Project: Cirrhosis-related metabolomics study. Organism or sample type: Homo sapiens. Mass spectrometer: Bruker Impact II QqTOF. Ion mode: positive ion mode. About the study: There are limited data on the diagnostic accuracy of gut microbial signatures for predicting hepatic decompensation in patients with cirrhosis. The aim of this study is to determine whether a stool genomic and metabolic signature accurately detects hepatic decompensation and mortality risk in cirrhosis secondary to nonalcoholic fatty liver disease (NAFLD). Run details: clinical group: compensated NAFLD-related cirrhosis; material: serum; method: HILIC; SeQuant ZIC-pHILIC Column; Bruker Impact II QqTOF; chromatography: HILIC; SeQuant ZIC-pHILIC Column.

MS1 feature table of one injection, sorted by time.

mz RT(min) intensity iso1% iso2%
713.300 2.47 1.4e3 - -
710.299 2.47 1.3e3 - -
689.886 2.47 1.2e3 - -
101.060 2.52 1.8e3 - -
707.301 2.52 1.6e3 - -
771.740 2.52 1.4e3 - -
730.714 2.52 1.4e3 - -
689.687 2.52 1.4e3 - -
370.243 2.57 2.5e3 - -
876.562 2.57 2.3e3 - -
532.333 2.57 2.3e3 - -
608.388 2.57 1.4e3 - -
137.097 2.57 1.4e3 - -
719.001 2.57 1.4e3 - -
450.270 2.62 2.3e3 - -
852.562 2.62 2.3e3 - -
103.075 2.62 2.0e3 - -
698.292 2.62 1.7e3 - -
251.129 2.62 1.6e3 - -
745.125 2.62 1.6e3 - -
853.576 2.62 1.5e3 - -
701.295 2.62 1.4e3 - -
595.351 2.62 1.4e3 - -
713.498 2.62 1.3e3 - -
878.574 2.62 1.2e3 - -
728.108 2.62 9.8e2 - -
295.176 2.67 2.2e3 - -
419.227 2.67 2.2e3 - -
471.178 2.67 1.9e3 - -
216.196 2.67 1.6e3 - -
119.086 2.67 1.2e3 - -
847.586 2.67 9.8e2 - -
143.071 2.72 2.4e3 - -
430.263 2.72 2.2e3 - -
198.149 2.72 1.7e3 - -
739.519 2.72 1.5e3 - -
744.924 2.72 1.2e3 - -
111.092 2.72 1.2e3 - -
199.097 2.72 9.1e2 - -
342.212 2.77 1.9e3 - -
185.082 2.77 1.8e3 - -
284.179 2.77 1.6e3 - -
281.160 2.77 1.4e3 - -
654.423 2.77 1.2e3 - -
818.567 2.77 1.1e3 - -
167.071 2.77 9.4e2 - -
745.719 2.77 8.5e2 - -
864.851 2.77 7.4e2 - -
678.079 2.77 7.4e2 - -
125.060 2.82 2.5e3 - -
81.070 2.82 2.0e3 - -
97.065 2.82 1.7e3 - -
315.133 2.82 1.6e3 - -
167.108 2.82 1.5e3 - -
666.466 2.82 1.2e3 - -
800.760 2.82 1.1e3 - -
774.739 2.82 1.1e3 - -
432.313 2.82 1.0e3 - -
835.831 2.82 8.0e2 - -
235.118 2.87 1.4e3 - -
596.362 2.87 1.3e3 - -
698.690 2.87 1.2e3 - -
872.608 2.87 7.2e2 - -
177.112 2.92 2.5e3 - -
185.118 2.92 2.1e3 - -
253.144 2.92 2.0e3 - -
331.128 2.92 1.9e3 - -
608.134 2.92 1.5e3 - -
490.287 2.92 1.1e3 - -
794.757 2.92 8.9e2 - -
763.132 2.92 8.7e2 - -
684.080 2.92 7.9e2 - -
597.506 2.92 7.8e2 - -
698.299 2.92 7.5e2 - -
923.639 2.92 7.2e2 - -
865.105 2.92 6.5e2 - -
642.304 2.97 1.9e3 - -
716.301 2.97 1.3e3 - -
750.931 2.97 1.0e3 - -
699.486 2.97 8.4e2 - -
610.131 2.97 8.4e2 - -
828.572 2.97 7.7e2 99 -
723.508 2.97 5.9e2 - -
107.070 3.02 1.8e3 - -
127.076 3.02 1.5e3 - -
109.065 3.02 1.5e3 - -
643.291 3.02 1.3e3 - -
716.507 3.02 1.2e3 - -
111.044 3.02 1.2e3 - -
731.507 3.02 1.1e3 - -
257.139 3.02 9.4e2 - -
784.543 3.02 8.9e2 - -
730.313 3.02 8.5e2 - -
738.916 3.02 6.7e2 - -
131.118 3.07 2.4e3 - -
579.389 3.07 1.7e3 - -
565.375 3.07 1.3e3 - -
681.471 3.07 1.1e3 - -
632.448 3.07 1.0e3 - -
733.318 3.07 9.9e2 - -
